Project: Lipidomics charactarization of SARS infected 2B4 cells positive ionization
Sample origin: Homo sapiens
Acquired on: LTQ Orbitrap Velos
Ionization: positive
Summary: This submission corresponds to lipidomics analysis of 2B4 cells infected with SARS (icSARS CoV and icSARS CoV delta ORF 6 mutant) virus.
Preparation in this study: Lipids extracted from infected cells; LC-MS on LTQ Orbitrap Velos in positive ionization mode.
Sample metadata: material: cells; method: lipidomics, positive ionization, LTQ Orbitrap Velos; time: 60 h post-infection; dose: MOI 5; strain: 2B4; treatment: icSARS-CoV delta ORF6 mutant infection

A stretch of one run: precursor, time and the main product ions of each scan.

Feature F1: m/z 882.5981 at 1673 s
BEGIN PEAKS
183.994 : 1265
282.939 : 2206
497.281 : 860
572.443 : 1009
621.649 : 1664
622.519 : 7295
623.526 : 2445
627.582 : 6104
683.635 : 2350
697.696 : 1217
781.684 : 899
795.551 : 2563
864.487 : 10000
865.567 : 2549
END PEAKS

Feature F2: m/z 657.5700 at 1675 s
BEGIN PEAKS
201.101 : 1918
203.143 : 3139
204.135 : 2132
215.126 : 1745
267.230 : 1994
268.237 : 1797
297.227 : 1743
298.227 : 1833
341.293 : 5222
342.299 : 6147
371.294 : 6177
372.293 : 10000
373.283 : 1959
582.571 : 1625
END PEAKS

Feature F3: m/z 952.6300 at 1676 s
BEGIN PEAKS
654.352 : 1791
655.390 : 2164
692.470 : 1587
709.384 : 1646
710.389 : 5317
711.342 : 7061
748.503 : 1026
749.453 : 2209
765.602 : 1490
766.481 : 6187
767.446 : 10000
822.789 : 985
823.609 : 1339
934.566 : 941
END PEAKS

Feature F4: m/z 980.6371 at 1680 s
BEGIN PEAKS
259.119 : 1456
637.562 : 1246
639.456 : 1285
720.554 : 2125
747.564 : 1289
785.472 : 3674
803.473 : 3157
841.541 : 9775
859.621 : 4104
897.595 : 10000
915.676 : 3286
931.753 : 769
962.762 : 2512
963.883 : 955
END PEAKS

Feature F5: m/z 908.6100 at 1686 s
BEGIN PEAKS
283.158 : 1118
286.859 : 885
647.566 : 1694
648.534 : 10000
649.467 : 1046
650.654 : 1963
683.671 : 908
712.729 : 1332
767.633 : 895
873.680 : 792
879.643 : 3938
890.642 : 7295
891.684 : 986
897.817 : 1074
END PEAKS

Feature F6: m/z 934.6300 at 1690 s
BEGIN PEAKS
527.360 : 576
693.476 : 2124
731.452 : 2235
749.401 : 10000
787.495 : 1031
805.347 : 2673
843.676 : 648
861.396 : 677
899.653 : 1270
END PEAKS

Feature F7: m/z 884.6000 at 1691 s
BEGIN PEAKS
184.013 : 954
282.974 : 1357
508.390 : 2932
510.373 : 845
605.658 : 826
624.586 : 1952
625.553 : 1252
628.516 : 942
671.506 : 1194
743.531 : 950
848.661 : 1414
849.609 : 752
866.599 : 10000
867.695 : 1049
END PEAKS

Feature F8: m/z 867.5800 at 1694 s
BEGIN PEAKS
183.987 : 726
585.556 : 566
607.658 : 1012
654.539 : 459
656.573 : 2510
682.668 : 1785
729.530 : 985
769.543 : 1487
831.648 : 766
833.706 : 558
835.568 : 454
849.585 : 10000
850.427 : 922
867.576 : 1722
END PEAKS

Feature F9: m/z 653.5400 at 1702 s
BEGIN PEAKS
171.045 : 1763
185.049 : 1864
201.108 : 1456
213.088 : 1901
267.202 : 2033
295.197 : 1842
313.202 : 1419
341.266 : 10000
342.272 : 2328
367.307 : 6087
369.261 : 6155
597.358 : 5182
635.498 : 2969
636.380 : 1858
END PEAKS

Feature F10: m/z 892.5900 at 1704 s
BEGIN PEAKS
483.206 : 776
501.214 : 3381
539.263 : 991
557.276 : 3655
651.273 : 2183
689.362 : 2067
707.372 : 8149
745.453 : 5229
763.387 : 10000
801.508 : 2593
819.527 : 4814
857.581 : 1672
874.606 : 1216
875.638 : 859
END PEAKS

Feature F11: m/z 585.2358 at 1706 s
BEGIN PEAKS
211.159 : 2102
340.002 : 1451
568.182 : 10000
END PEAKS

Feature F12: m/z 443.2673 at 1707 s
BEGIN PEAKS
331.143 : 4558
387.205 : 10000
443.267 : 6743
END PEAKS

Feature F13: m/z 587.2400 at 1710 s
BEGIN PEAKS
211.156 : 1714
212.203 : 485
213.134 : 424
342.010 : 868
569.581 : 1600
570.228 : 10000
END PEAKS

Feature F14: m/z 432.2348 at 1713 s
BEGIN PEAKS
98.984 : 5513
129.949 : 445
208.951 : 995
278.042 : 464
279.194 : 459
311.290 : 806
315.227 : 1841
351.201 : 2399
363.206 : 907
397.304 : 10000
413.366 : 470
END PEAKS

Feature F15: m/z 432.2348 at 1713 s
BEGIN PEAKS
320.914 : 1702
322.877 : 1218
345.348 : 451
351.197 : 1354
361.296 : 490
363.205 : 1969
375.238 : 900
376.195 : 1390
395.402 : 657
396.326 : 634
397.302 : 5981
413.404 : 2408
414.343 : 3892
415.225 : 10000
END PEAKS

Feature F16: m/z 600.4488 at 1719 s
BEGIN PEAKS
203.135 : 418
269.182 : 919
270.185 : 756
313.230 : 10000
314.253 : 6904
543.375 : 803
544.339 : 3232
582.444 : 1558
583.421 : 1346
END PEAKS

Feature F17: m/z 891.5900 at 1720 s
BEGIN PEAKS
505.311 : 875
539.390 : 1265
583.466 : 788
607.438 : 869
611.344 : 824
630.763 : 1022
631.584 : 10000
706.670 : 3506
831.648 : 1449
855.595 : 746
856.563 : 917
862.655 : 1154
873.576 : 6968
874.564 : 1709
END PEAKS

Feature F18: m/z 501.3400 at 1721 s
BEGIN PEAKS
443.364 : 1306
444.323 : 9780
445.274 : 10000
445.881 : 465
END PEAKS

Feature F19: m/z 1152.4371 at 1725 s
BEGIN PEAKS
605.514 : 2688
606.615 : 4707
607.670 : 3350
627.649 : 2605
664.710 : 2075
838.201 : 2207
860.487 : 1937
967.676 : 2035
1096.829 : 3501
1116.721 : 1978
1117.726 : 2351
1133.148 : 2830
1134.057 : 3181
1134.895 : 10000
END PEAKS

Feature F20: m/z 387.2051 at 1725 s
BEGIN PEAKS
275.081 : 1898
331.144 : 10000
387.205 : 8384
END PEAKS

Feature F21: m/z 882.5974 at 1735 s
BEGIN PEAKS
283.048 : 3757
544.401 : 1698
572.460 : 2438
621.550 : 1727
622.534 : 10000
623.570 : 3958
627.614 : 3484
697.630 : 1880
795.635 : 1335
823.685 : 1294
836.435 : 1274
857.955 : 1323
864.629 : 9360
865.710 : 2681
END PEAKS

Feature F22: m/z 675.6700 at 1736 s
BEGIN PEAKS
184.072 : 10000
185.075 : 2627
186.076 : 1406
END PEAKS

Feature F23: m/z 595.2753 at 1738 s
BEGIN PEAKS
239.188 : 1898
321.997 : 4802
539.340 : 471
577.613 : 1263
578.253 : 10000
END PEAKS

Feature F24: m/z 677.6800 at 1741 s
BEGIN PEAKS
184.003 : 2108
321.292 : 675
322.281 : 462
338.312 : 4724
339.322 : 10000
340.262 : 5835
617.424 : 621
621.422 : 861
659.475 : 484
660.468 : 972
END PEAKS

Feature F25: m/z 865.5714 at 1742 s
BEGIN PEAKS
184.037 : 416
605.555 : 1377
654.684 : 1626
679.803 : 1346
680.583 : 10000
819.408 : 683
847.698 : 3760
848.664 : 864
END PEAKS

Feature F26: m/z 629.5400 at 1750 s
BEGIN PEAKS
271.179 : 890
289.190 : 560
341.271 : 10000
342.259 : 3030
343.265 : 1372
345.245 : 1986
629.549 : 2886
END PEAKS

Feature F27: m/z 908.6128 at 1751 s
BEGIN PEAKS
255.222 : 681
283.035 : 2238
283.961 : 612
287.083 : 641
626.596 : 2047
647.649 : 1644
648.486 : 10000
650.563 : 1279
666.844 : 789
879.631 : 692
890.711 : 2742
891.712 : 1193
899.759 : 649
901.852 : 990
END PEAKS

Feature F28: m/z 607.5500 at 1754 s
BEGIN PEAKS
247.172 : 2011
248.204 : 2140
265.219 : 9301
266.202 : 10000
267.204 : 6835
268.228 : 4659
298.298 : 2005
321.245 : 1445
322.264 : 2617
323.250 : 1487
532.557 : 2035
533.546 : 1955
551.285 : 8873
589.436 : 5655
END PEAKS

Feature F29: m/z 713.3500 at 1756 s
BEGIN PEAKS
578.430 : 1372
579.447 : 3076
650.242 : 1143
657.328 : 945
695.394 : 1682
696.347 : 10000
END PEAKS

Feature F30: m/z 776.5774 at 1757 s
BEGIN PEAKS
184.003 : 4304
577.569 : 729
591.552 : 5117
758.598 : 10000
759.311 : 432
END PEAKS

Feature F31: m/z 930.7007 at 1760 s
BEGIN PEAKS
259.327 : 1116
287.005 : 2129
637.544 : 1805
638.504 : 1635
659.470 : 1852
670.548 : 2568
710.635 : 961
832.409 : 952
874.499 : 1266
894.669 : 938
901.415 : 974
912.619 : 10000
913.746 : 1110
922.106 : 1932
END PEAKS

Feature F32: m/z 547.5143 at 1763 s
BEGIN PEAKS
210.191 : 10000
227.200 : 3396
530.509 : 7876
END PEAKS

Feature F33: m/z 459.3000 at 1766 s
BEGIN PEAKS
339.287 : 543
346.162 : 1596
347.164 : 2122
402.225 : 3329
403.229 : 10000
END PEAKS

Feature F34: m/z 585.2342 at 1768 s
BEGIN PEAKS
211.134 : 2393
339.971 : 1356
529.298 : 948
566.704 : 429
568.140 : 10000
END PEAKS

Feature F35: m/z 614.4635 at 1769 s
BEGIN PEAKS
269.228 : 1287
270.219 : 530
275.146 : 1085
327.293 : 2346
328.275 : 1948
358.117 : 550
481.290 : 1633
513.401 : 679
558.341 : 1927
559.235 : 718
579.519 : 1620
596.322 : 5923
597.381 : 10000
605.868 : 1050
END PEAKS

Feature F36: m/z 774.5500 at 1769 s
BEGIN PEAKS
184.036 : 10000
522.446 : 750
589.577 : 4155
756.570 : 2058
END PEAKS

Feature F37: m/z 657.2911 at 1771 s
BEGIN PEAKS
372.268 : 413
373.264 : 644
622.258 : 10000
640.176 : 7876
END PEAKS

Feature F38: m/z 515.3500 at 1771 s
BEGIN PEAKS
402.225 : 1010
403.194 : 1272
403.232 : 1153
415.315 : 468
458.287 : 2764
459.290 : 10000
END PEAKS

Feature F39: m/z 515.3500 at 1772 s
BEGIN PEAKS
457.348 : 1324
458.290 : 10000
459.253 : 8555
END PEAKS

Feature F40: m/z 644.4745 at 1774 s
BEGIN PEAKS
132.076 : 10000
184.039 : 768
285.267 : 1215
341.252 : 2461
342.252 : 987
355.334 : 2028
356.335 : 1087
359.301 : 2834
360.311 : 1177
585.423 : 907
609.416 : 851
625.569 : 815
626.554 : 4261
627.523 : 3459
END PEAKS

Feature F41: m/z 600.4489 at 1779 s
BEGIN PEAKS
203.227 : 446
269.310 : 610
270.281 : 607
313.217 : 10000
314.258 : 6729
340.334 : 457
367.314 : 417
387.307 : 536
513.440 : 2103
544.513 : 1108
582.470 : 2482
583.521 : 2178
END PEAKS

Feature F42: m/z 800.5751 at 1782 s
BEGIN PEAKS
184.005 : 6440
464.354 : 1084
482.390 : 788
580.415 : 2189
606.639 : 490
615.569 : 2517
620.443 : 654
628.653 : 431
659.567 : 555
764.571 : 889
766.667 : 573
782.604 : 10000
783.518 : 703
END PEAKS

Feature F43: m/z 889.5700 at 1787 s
BEGIN PEAKS
184.072 : 5171
211.254 : 518
283.017 : 10000
284.021 : 2166
285.021 : 1290
410.908 : 516
496.267 : 531
539.856 : 551
547.444 : 600
607.548 : 1902
659.296 : 518
711.381 : 574
715.827 : 549
778.603 : 544
END PEAKS

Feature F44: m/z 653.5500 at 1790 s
BEGIN PEAKS
159.011 : 777
171.036 : 822
213.055 : 916
267.251 : 1087
341.247 : 4138
342.270 : 1006
367.272 : 2397
369.212 : 2832
541.207 : 886
597.285 : 10000
598.355 : 2148
635.480 : 1892
636.377 : 954
653.546 : 6904
END PEAKS

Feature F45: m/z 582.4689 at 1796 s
BEGIN PEAKS
298.286 : 1989
299.302 : 197
316.309 : 1708
342.363 : 127
372.293 : 3103
373.290 : 2015
374.331 : 133
456.331 : 155
526.338 : 267
527.346 : 147
564.462 : 1859
565.482 : 378
582.474 : 10000
END PEAKS

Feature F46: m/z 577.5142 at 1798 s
BEGIN PEAKS
123.049 : 651
135.042 : 893
137.053 : 639
149.045 : 692
165.095 : 735
237.186 : 1321
239.177 : 5422
247.194 : 2223
265.208 : 10000
267.306 : 589
321.257 : 3051
503.506 : 2112
521.384 : 917
559.422 : 1460
END PEAKS

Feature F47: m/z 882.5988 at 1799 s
BEGIN PEAKS
184.045 : 1310
282.975 : 2661
544.475 : 1160
600.596 : 1089
621.491 : 1802
622.513 : 6245
623.465 : 1437
669.612 : 1411
795.571 : 2355
822.915 : 1320
846.803 : 1025
847.672 : 1393
864.611 : 10000
865.523 : 1802
END PEAKS

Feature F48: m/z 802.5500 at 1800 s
BEGIN PEAKS
183.963 : 3367
184.947 : 407
203.053 : 630
219.083 : 10000
220.073 : 4893
603.529 : 3462
617.523 : 3311
621.416 : 438
729.424 : 1323
766.607 : 403
783.574 : 1044
784.587 : 9917
785.474 : 5142
END PEAKS

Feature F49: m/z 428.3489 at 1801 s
BEGIN PEAKS
288.262 : 10000
299.158 : 1787
309.282 : 2042
311.286 : 6255
318.878 : 2783
341.010 : 5308
354.132 : 1148
355.150 : 3196
372.298 : 2815
373.240 : 1194
382.283 : 1553
410.353 : 5732
411.294 : 4934
428.352 : 7002
END PEAKS

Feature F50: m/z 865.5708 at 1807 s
BEGIN PEAKS
150.013 : 416
184.072 : 10000
185.075 : 1179
207.997 : 684
210.256 : 507
257.292 : 421
289.084 : 3748
290.085 : 484
333.902 : 427
350.687 : 447
735.247 : 490
758.695 : 465
861.430 : 400
END PEAKS

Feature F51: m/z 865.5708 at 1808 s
BEGIN PEAKS
184.066 : 407
505.243 : 402
592.610 : 452
605.674 : 930
652.576 : 420
654.642 : 1113
679.636 : 1255
680.591 : 10000
778.572 : 493
830.747 : 625
847.604 : 3877
848.664 : 1311
END PEAKS

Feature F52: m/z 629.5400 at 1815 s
BEGIN PEAKS
267.217 : 443
271.209 : 803
289.240 : 526
341.301 : 10000
342.291 : 5122
343.292 : 1791
345.265 : 1958
END PEAKS

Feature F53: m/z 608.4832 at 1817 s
BEGIN PEAKS
298.291 : 10000
337.177 : 535
552.393 : 439
590.517 : 2573
END PEAKS

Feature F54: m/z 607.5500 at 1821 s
BEGIN PEAKS
247.177 : 474
265.204 : 2155
266.207 : 2415
267.199 : 1374
268.215 : 1040
298.265 : 3705
322.237 : 599
495.243 : 431
515.339 : 499
532.556 : 561
551.307 : 4847
589.498 : 510
590.489 : 1056
607.546 : 10000
END PEAKS

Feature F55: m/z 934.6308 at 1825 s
BEGIN PEAKS
282.954 : 515
527.385 : 820
673.673 : 630
674.640 : 4146
693.297 : 2805
731.486 : 2451
749.352 : 10000
749.984 : 506
787.569 : 1320
805.556 : 2471
843.654 : 662
899.640 : 1227
916.656 : 2837
917.685 : 656
END PEAKS

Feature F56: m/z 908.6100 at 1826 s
BEGIN PEAKS
282.975 : 1859
570.380 : 494
625.469 : 447
626.564 : 1390
628.633 : 444
647.546 : 1465
648.515 : 10000
650.690 : 1547
872.659 : 471
879.679 : 650
890.611 : 2805
891.586 : 719
908.609 : 1990
END PEAKS

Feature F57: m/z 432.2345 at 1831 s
BEGIN PEAKS
98.983 : 10000
109.911 : 768
115.959 : 707
184.952 : 861
194.086 : 783
210.949 : 1523
264.273 : 869
296.214 : 746
306.124 : 1015
309.719 : 874
311.293 : 2040
312.295 : 6842
313.297 : 1400
414.073 : 1423
END PEAKS

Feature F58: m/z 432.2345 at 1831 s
BEGIN PEAKS
305.104 : 781
306.236 : 713
311.320 : 1139
312.280 : 3237
320.788 : 3208
322.870 : 1647
344.000 : 616
363.243 : 735
375.238 : 1098
376.193 : 1410
396.432 : 734
413.366 : 1080
414.304 : 2990
415.222 : 10000
END PEAKS

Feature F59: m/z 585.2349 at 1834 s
BEGIN PEAKS
211.131 : 2113
298.211 : 412
339.938 : 1315
529.327 : 1420
566.562 : 710
568.088 : 10000
END PEAKS

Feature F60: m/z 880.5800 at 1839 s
BEGIN PEAKS
183.986 : 1910
282.966 : 2300
579.578 : 1547
605.667 : 2302
607.689 : 1439
620.517 : 1133
621.578 : 5669
681.686 : 4766
695.629 : 1354
793.624 : 2133
834.735 : 1432
845.598 : 1580
862.560 : 10000
863.611 : 2720
END PEAKS

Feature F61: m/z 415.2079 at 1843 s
BEGIN PEAKS
119.085 : 10000
171.136 : 5640
172.140 : 620
270.277 : 4268
271.280 : 801
END PEAKS

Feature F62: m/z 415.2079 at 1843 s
BEGIN PEAKS
119.073 : 10000
127.004 : 696
133.003 : 477
171.109 : 2007
270.266 : 3037
271.258 : 750
277.081 : 702
295.102 : 2644
397.280 : 466
END PEAKS

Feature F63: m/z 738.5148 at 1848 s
BEGIN PEAKS
183.995 : 5825
264.192 : 919
265.264 : 1388
303.248 : 1084
364.295 : 2676
375.272 : 6836
378.292 : 1622
475.391 : 1312
553.571 : 1063
597.543 : 6768
603.623 : 2896
640.614 : 1168
720.520 : 10000
721.449 : 2825
END PEAKS

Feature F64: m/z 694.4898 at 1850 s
BEGIN PEAKS
184.016 : 2537
319.268 : 551
337.262 : 1641
514.498 : 734
560.389 : 407
607.372 : 10000
638.390 : 2319
676.484 : 2350
677.557 : 625
END PEAKS

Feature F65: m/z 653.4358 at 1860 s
BEGIN PEAKS
199.120 : 1004
251.095 : 587
259.156 : 662
341.357 : 2537
342.290 : 606
365.312 : 639
367.330 : 1331
369.286 : 1588
515.367 : 2771
517.371 : 2382
533.367 : 5918
597.387 : 3982
635.416 : 10000
636.535 : 765
END PEAKS

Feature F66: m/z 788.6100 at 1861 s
BEGIN PEAKS
184.009 : 1880
522.359 : 532
603.550 : 10000
604.182 : 482
770.625 : 1453
END PEAKS

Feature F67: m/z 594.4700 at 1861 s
BEGIN PEAKS
183.997 : 2165
298.268 : 993
299.344 : 750
312.241 : 2132
453.396 : 777
506.503 : 835
509.447 : 707
534.530 : 838
538.293 : 1974
547.461 : 4007
575.519 : 725
576.465 : 10000
577.440 : 3035
585.486 : 874
END PEAKS

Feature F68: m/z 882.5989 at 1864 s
BEGIN PEAKS
184.106 : 1151
282.972 : 2896
287.003 : 702
600.589 : 1252
621.545 : 1971
622.579 : 10000
623.612 : 1671
627.643 : 1144
697.901 : 858
795.525 : 1572
822.613 : 967
823.668 : 1056
864.612 : 6377
865.396 : 1675
END PEAKS

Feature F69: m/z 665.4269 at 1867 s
BEGIN PEAKS
184.072 : 5425
185.076 : 862
331.143 : 1322
387.205 : 10000
443.267 : 7969
479.232 : 975
497.237 : 1671
499.328 : 473
535.293 : 1851
553.299 : 1249
591.355 : 2712
609.364 : 721
647.417 : 4175
665.426 : 743
END PEAKS

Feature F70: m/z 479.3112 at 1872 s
BEGIN PEAKS
233.152 : 577
349.176 : 1572
367.106 : 4485
367.187 : 10000
423.168 : 1703
479.314 : 667
END PEAKS

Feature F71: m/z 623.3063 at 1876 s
BEGIN PEAKS
267.211 : 5332
321.995 : 2588
511.302 : 947
567.332 : 9434
606.241 : 10000
END PEAKS

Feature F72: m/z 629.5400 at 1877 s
BEGIN PEAKS
267.212 : 497
271.182 : 854
289.221 : 684
341.276 : 10000
342.269 : 4426
343.277 : 1982
345.257 : 2345
611.455 : 547
END PEAKS

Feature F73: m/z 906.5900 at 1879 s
BEGIN PEAKS
184.010 : 1172
283.110 : 1117
429.096 : 1183
594.548 : 1511
632.835 : 1267
645.496 : 2118
646.584 : 8692
648.529 : 1171
678.729 : 1271
721.491 : 1458
786.608 : 1103
847.554 : 1986
888.720 : 10000
889.764 : 2259
END PEAKS

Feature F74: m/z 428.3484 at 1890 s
BEGIN PEAKS
243.073 : 1158
270.216 : 534
288.228 : 2800
298.954 : 7568
309.226 : 565
311.262 : 1049
318.862 : 987
340.968 : 1111
353.209 : 524
354.968 : 10000
372.229 : 660
410.328 : 2194
411.251 : 2644
END PEAKS

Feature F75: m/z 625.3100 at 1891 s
BEGIN PEAKS
267.233 : 3020
268.236 : 1033
269.206 : 1469
321.964 : 574
322.981 : 543
323.973 : 1316
339.273 : 5605
341.269 : 1893
568.370 : 1663
569.324 : 3665
606.820 : 774
608.194 : 10000
END PEAKS

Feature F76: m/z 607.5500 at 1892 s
BEGIN PEAKS
265.189 : 1120
266.209 : 1127
267.205 : 756
268.221 : 417
495.276 : 747
551.325 : 10000
END PEAKS

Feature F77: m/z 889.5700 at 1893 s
BEGIN PEAKS
120.965 : 455
184.072 : 6997
185.076 : 681
207.997 : 691
283.017 : 10000
284.021 : 2705
285.021 : 2163
407.257 : 471
505.227 : 1840
580.112 : 447
587.053 : 431
607.551 : 1327
614.185 : 441
629.534 : 690
END PEAKS

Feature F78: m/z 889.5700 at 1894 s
BEGIN PEAKS
282.963 : 1604
284.036 : 490
285.000 : 578
342.292 : 569
505.260 : 2971
605.430 : 627
606.537 : 477
607.616 : 999
627.597 : 1340
628.542 : 1537
629.547 : 10000
647.594 : 501
871.606 : 3606
872.523 : 1093
END PEAKS

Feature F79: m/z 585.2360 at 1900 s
BEGIN PEAKS
211.102 : 1329
340.004 : 997
473.184 : 921
529.273 : 10000
529.927 : 499
568.086 : 6587
END PEAKS

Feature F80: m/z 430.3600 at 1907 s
BEGIN PEAKS
244.097 : 566
299.253 : 684
300.175 : 2021
301.138 : 2415
311.271 : 10000
320.910 : 657
341.992 : 828
355.038 : 464
356.145 : 2725
357.127 : 4512
412.405 : 1792
413.275 : 1744
END PEAKS

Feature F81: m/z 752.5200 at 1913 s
BEGIN PEAKS
184.033 : 10000
392.262 : 1445
496.420 : 503
497.326 : 1265
498.371 : 1273
611.610 : 520
734.496 : 1086
END PEAKS

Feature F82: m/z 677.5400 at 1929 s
BEGIN PEAKS
184.072 : 10000
185.076 : 2808
186.076 : 1255
END PEAKS

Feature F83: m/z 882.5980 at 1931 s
BEGIN PEAKS
184.066 : 320
282.944 : 526
287.039 : 224
600.607 : 236
621.579 : 470
622.543 : 2568
623.513 : 440
697.523 : 231
720.647 : 591
721.572 : 394
723.874 : 204
795.582 : 485
864.632 : 1688
882.606 : 10000
END PEAKS

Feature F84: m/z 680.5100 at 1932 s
BEGIN PEAKS
184.072 : 10000
185.075 : 2615
186.076 : 1266
END PEAKS

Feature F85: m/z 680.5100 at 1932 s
BEGIN PEAKS
184.010 : 10000
184.992 : 2998
185.999 : 1194
624.411 : 630
END PEAKS

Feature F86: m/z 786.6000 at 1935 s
BEGIN PEAKS
184.014 : 10000
522.328 : 539
601.549 : 2183
645.537 : 1250
768.614 : 3401
786.590 : 692
END PEAKS

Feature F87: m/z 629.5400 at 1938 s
BEGIN PEAKS
267.222 : 423
271.188 : 753
289.207 : 606
341.277 : 10000
342.273 : 4504
343.278 : 2041
345.256 : 2196
611.504 : 555
END PEAKS

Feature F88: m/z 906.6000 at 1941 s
BEGIN PEAKS
184.074 : 1660
283.038 : 1886
605.508 : 1010
607.788 : 1435
645.610 : 2636
646.514 : 6847
721.601 : 2614
783.589 : 1268
829.533 : 1001
860.646 : 1335
870.894 : 2418
888.682 : 10000
889.756 : 2237
898.005 : 1238
END PEAKS

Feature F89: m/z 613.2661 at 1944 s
BEGIN PEAKS
239.166 : 3699
327.261 : 734
339.969 : 1476
596.154 : 10000
END PEAKS

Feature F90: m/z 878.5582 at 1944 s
BEGIN PEAKS
183.991 : 10000
536.514 : 1627
550.371 : 457
568.361 : 687
577.483 : 569
578.516 : 775
579.565 : 743
604.575 : 406
605.587 : 637
860.627 : 5444
861.789 : 407
END PEAKS

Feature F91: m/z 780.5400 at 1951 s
BEGIN PEAKS
183.986 : 10000
184.987 : 2136
185.981 : 782
547.358 : 1755
548.361 : 858
639.582 : 548
762.565 : 454
END PEAKS
